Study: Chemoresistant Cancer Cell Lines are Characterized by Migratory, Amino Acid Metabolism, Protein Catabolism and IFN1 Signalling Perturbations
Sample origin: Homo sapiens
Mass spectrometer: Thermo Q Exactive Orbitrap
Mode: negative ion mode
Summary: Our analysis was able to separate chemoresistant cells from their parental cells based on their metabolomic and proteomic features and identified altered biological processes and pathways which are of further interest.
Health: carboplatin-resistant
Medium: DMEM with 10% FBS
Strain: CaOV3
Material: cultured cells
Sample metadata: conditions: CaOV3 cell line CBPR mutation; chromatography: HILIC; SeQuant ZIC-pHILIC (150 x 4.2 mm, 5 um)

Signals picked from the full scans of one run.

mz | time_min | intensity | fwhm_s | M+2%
305.7279 | 29.08 | 1.6e6 | 130 | -
338.7301 | 29.10 | 6.1e5 | 63 | -
89.0242 | 29.13 | 2.9e6 | 7 | -
230.8530 | 29.14 | 2.2e6 | 69 | -
232.8511 | 29.14 | 1.9e6 | 66 | -
210.8630 | 29.14 | 1.3e6 | 125 | -
212.8614 | 29.17 | 1.3e6 | 123 | 29
230.8274 | 29.17 | 7.0e5 | 136 | -
89.0242 | 29.22 | 2.8e6 | 25 | -
260.7958 | 29.25 | 7.2e5 | 80 | -
205.8480 | 29.26 | 5.7e5 | 36 | -
141.9204 | 29.52 | 2.0e6 | 130 | -
89.0242 | 29.55 | 2.7e6 | 12 | -
186.9053 | 29.66 | 9.1e5 | 116 | -
89.0242 | 29.72 | 2.7e6 | 13 | -
307.7257 | 29.73 | 6.4e5 | 112 | -
303.7301 | 29.75 | 2.0e6 | 128 | -
392.6628 | 29.75 | 8.0e5 | 114 | -
394.6602 | 29.78 | 8.2e5 | 104 | -
89.0242 | 29.93 | 2.7e6 | 6 | -
205.8479 | 29.95 | 5.6e5 | 7 | -
89.0243 | 30.02 | 2.7e6 | 6 | -
89.0242 | 30.10 | 2.8e6 | 10 | -
205.8650 | 30.25 | 5.8e5 | 8 | -
89.0242 | 30.46 | 2.8e6 | 9 | -
98.9336 | 30.49 | 4.0e6 | 35 | -
89.0241 | 30.55 | 2.8e6 | 3 | -
89.0242 | 30.61 | 2.9e6 | 6 | -
203.8688 | 31.21 | 5.8e5 | 41 | -
89.0242 | 31.27 | 2.7e6 | 5 | -
89.0242 | 31.54 | 2.8e6 | 16 | -
89.0242 | 31.72 | 3.0e6 | 19 | -
89.0242 | 31.86 | 3.0e6 | 10 | -
